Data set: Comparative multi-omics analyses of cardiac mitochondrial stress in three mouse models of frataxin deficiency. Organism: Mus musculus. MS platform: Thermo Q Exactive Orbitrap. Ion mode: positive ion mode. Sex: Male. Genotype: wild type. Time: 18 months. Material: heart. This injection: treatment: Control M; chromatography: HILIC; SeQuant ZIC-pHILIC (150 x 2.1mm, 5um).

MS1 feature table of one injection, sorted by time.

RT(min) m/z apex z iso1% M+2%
8.69 197.059 9.3e4 - - -
8.69 254.996 8.5e4 - - -
8.69 240.066 7.8e4 - - -
8.69 340.997 7.7e4 - - -
8.69 382.968 6.8e4 - - -
8.69 322.006 6.5e4 - - -
8.69 229.119 5.8e4 - - -
8.69 338.968 5.6e4 - - -
8.69 147.055 5.4e4 - - -
8.69 242.115 5.3e4 - - -
8.69 134.071 3.9e4 - - -
8.69 178.123 3.6e4 - - -
8.71 199.039 3.0e5 - - -
8.71 124.087 2.7e5 - - -
8.71 239.019 1.8e5 - - -
8.71 297.991 1.4e5 - - -
8.71 180.978 1.3e5 - - -
8.71 364.017 1.1e5 - - -
8.71 266.006 1.0e5 - - -
8.71 224.979 9.3e4 - - -
8.71 223.008 8.6e4 - - -
8.71 154.050 6.9e4 - - -
8.71 197.009 4.6e4 - - -
8.71 189.087 4.5e4 - - -
8.71 185.092 3.9e4 - - -
8.73 379.994 1.2e5 - - -
8.73 207.081 1.2e5 - - -
8.73 152.082 6.7e4 - - -
8.73 168.066 6.7e4 - - -
8.73 102.034 6.0e4 - - -
8.73 126.091 5.4e4 - - -
8.73 154.086 5.2e4 - - -
8.73 833.240 5.0e4 - - -
8.73 158.996 3.7e4 - - -
8.75 329.005 8.3e4 - - -
8.75 148.994 7.8e4 - - -
8.75 265.956 7.7e4 - - -
8.75 304.008 7.0e4 - - -
8.75 72.081 6.9e4 - - -
8.75 83.063 5.6e4 - - -
8.75 440.002 5.2e4 - - -
8.77 390.260 2.8e5 - - -
8.77 162.093 1.3e5 - - -
8.77 388.280 1.2e5 - - -
8.77 140.082 7.1e4 - - -
8.77 163.050 5.7e4 - - -
8.77 85.028 2.7e4 - - -
8.81 182.115 2.9e5 - - -
8.81 244.103 1.3e5 - - -
8.81 162.614 6.3e4 - - -
8.81 85.028 5.8e4 - - -
8.81 686.201 3.5e4 - - -
8.83 162.126 3.3e5 - - -
8.83 200.069 1.7e5 - - -
8.83 103.039 1.5e5 - - -
8.83 169.079 8.9e4 - - -
8.83 160.154 8.4e4 - - -
8.83 140.034 6.5e4 - - -
8.83 166.047 6.2e4 - - -
8.85 285.130 2.2e5 - - -
8.85 307.223 1.5e5 - - -
8.85 345.199 1.1e5 - - -
8.88 161.130 3.5e5 - - -
8.88 319.259 2.3e5 - - -
8.88 342.083 3.5e4 - - -
8.90 144.065 2.0e5 - - -
8.90 343.234 1.2e5 - - -
8.90 125.021 7.4e4 - - -
8.90 156.138 6.0e4 - - -
8.90 286.032 4.7e4 - - -
8.90 246.100 2.7e4 - - -
8.92 122.077 3.5e5 - - -
8.92 104.111 2.9e5 - - -
8.92 160.142 2.8e5 - - -
8.92 260.081 1.9e5 - - -
8.92 227.070 1.1e5 - - -
8.92 212.128 9.6e4 - - -
8.92 155.118 8.4e4 - - -
8.92 101.060 3.7e4 - - -
8.94 263.233 3.1e5 - - -
8.94 102.091 2.0e5 - - -
8.94 85.028 5.7e4 - - -
8.94 140.070 4.5e4 - - -
8.94 381.154 3.8e4 - - -
8.96 105.104 2.0e5 - - -
8.96 201.087 1.0e5 - - -
8.96 270.202 9.4e4 - - -
8.96 221.186 9.0e4 - - -
8.96 186.185 7.7e4 - - -
8.98 446.198 1.5e5 1 18 -
8.98 305.027 1.4e5 - - -
8.98 245.180 1.4e5 - - -
8.98 326.147 1.3e5 - - -
8.98 483.113 4.3e4 - - -
9.00 233.167 3.1e5 - - -
9.00 341.102 2.0e5 - - -
9.00 123.044 1.3e5 - - -
9.00 232.170 1.3e5 - - -
9.00 499.112 1.2e5 - - -
9.00 423.103 9.8e4 - - -
9.00 199.001 8.3e4 - - -
9.02 165.054 3.2e5 - - -
9.02 344.098 2.7e5 - - -
9.02 462.176 2.6e5 - - -
9.02 102.055 2.5e5 - - -
9.02 122.072 2.4e5 - - -
9.02 122.096 2.0e5 - - -
9.02 278.008 1.5e5 - - -
9.02 267.122 1.1e5 - - -
9.02 267.113 1.1e5 - - -
9.02 324.034 8.1e4 - - -
9.02 193.144 8.1e4 - - -
9.02 327.143 7.0e4 - - -
9.02 426.079 3.7e4 - - -
9.04 122.090 2.2e5 - - -
9.04 205.072 2.0e5 - - -
9.04 144.066 1.8e5 - - -
9.04 439.091 1.1e5 - - -
9.04 759.221 9.2e4 - - -
9.04 261.144 8.1e4 - - -
9.04 119.049 7.3e4 - - -
9.04 280.982 6.7e4 - - -
9.04 483.134 3.4e4 - - -
9.06 265.112 3.0e5 - - -
9.06 122.045 2.1e5 - - -
9.06 184.046 2.1e5 - - -
9.06 120.066 1.3e5 - - -
9.06 168.123 9.5e4 - - -
9.06 226.073 8.6e4 - - -
9.06 407.128 8.1e4 - - -
9.06 147.044 7.7e4 - - -
9.06 264.093 6.5e4 - - -
9.08 144.102 2.9e5 - - -
9.08 264.050 2.4e5 - - -
9.08 283.058 6.8e4 - - -
9.08 204.995 6.1e4 - - -
9.08 536.165 5.8e4 - - -
9.08 158.118 5.1e4 - - -
9.08 104.067 2.9e4 - - -
9.10 245.098 3.0e5 - - -
9.10 250.144 2.6e5 - - -
9.10 273.123 2.5e5 - - -
9.10 227.223 2.2e5 - - -
9.10 291.191 2.1e5 - - -
9.10 203.223 2.1e5 - - -
9.10 128.107 1.3e5 - - -
9.10 205.155 1.3e5 - - -
9.10 323.040 1.2e5 - - -
9.10 116.107 1.1e5 - - -
9.10 379.069 9.3e4 - - -
9.10 169.079 9.3e4 - - -
9.10 183.025 8.7e4 - - -
9.10 122.410 7.4e4 - - -
9.10 152.057 6.6e4 - - -
9.10 286.075 6.3e4 - - -
9.10 140.037 6.1e4 - - -
9.10 280.005 5.7e4 - - -
9.10 248.036 5.7e4 - - -
9.10 242.081 5.5e4 - - -
9.12 280.070 3.3e5 - - -
9.12 206.070 2.7e5 - - -
9.12 148.078 1.9e5 - - -
9.12 194.085 1.4e5 - - -
9.12 276.155 1.2e5 - - -
9.12 319.076 1.2e5 - - -
9.12 139.087 1.1e5 - - -
9.12 327.008 1.0e5 - - -
9.12 244.095 9.1e4 - - -
9.12 129.139 8.7e4 - - -
9.12 270.148 8.1e4 - - -
9.12 272.126 8.0e4 - - -
9.12 73.052 7.9e4 - - -
9.12 103.131 7.3e4 - - -
9.12 460.042 7.2e4 - - -
9.12 161.071 6.7e4 - - -
9.12 160.097 6.5e4 - - -
9.12 87.044 6.5e4 - - -
9.12 201.026 6.3e4 - - -
9.12 163.050 5.8e4 - - -
9.12 147.081 5.7e4 - - -
9.12 172.119 5.7e4 - - -
9.12 89.107 5.3e4 - - -
9.12 171.076 5.3e4 - - -
9.12 400.020 5.2e4 - - -
9.12 833.240 4.9e4 - - -
9.12 201.124 4.8e4 - - -
9.12 138.092 4.8e4 - - -
9.12 403.088 2.9e4 - - -
9.14 164.067 1.1e5 - - -
9.14 228.232 9.9e4 - - -
9.14 363.092 8.3e4 - - -
9.14 384.043 7.4e4 - - -
9.14 223.052 5.5e4 - - -
9.14 159.100 5.2e4 - - -
9.14 371.116 4.9e4 - - -
9.14 404.119 4.5e4 - - -
9.16 144.063 3.2e5 - - -
9.16 122.091 1.8e5 - - -
9.16 407.101 1.8e5 - - -
9.16 423.114 1.5e5 - - -
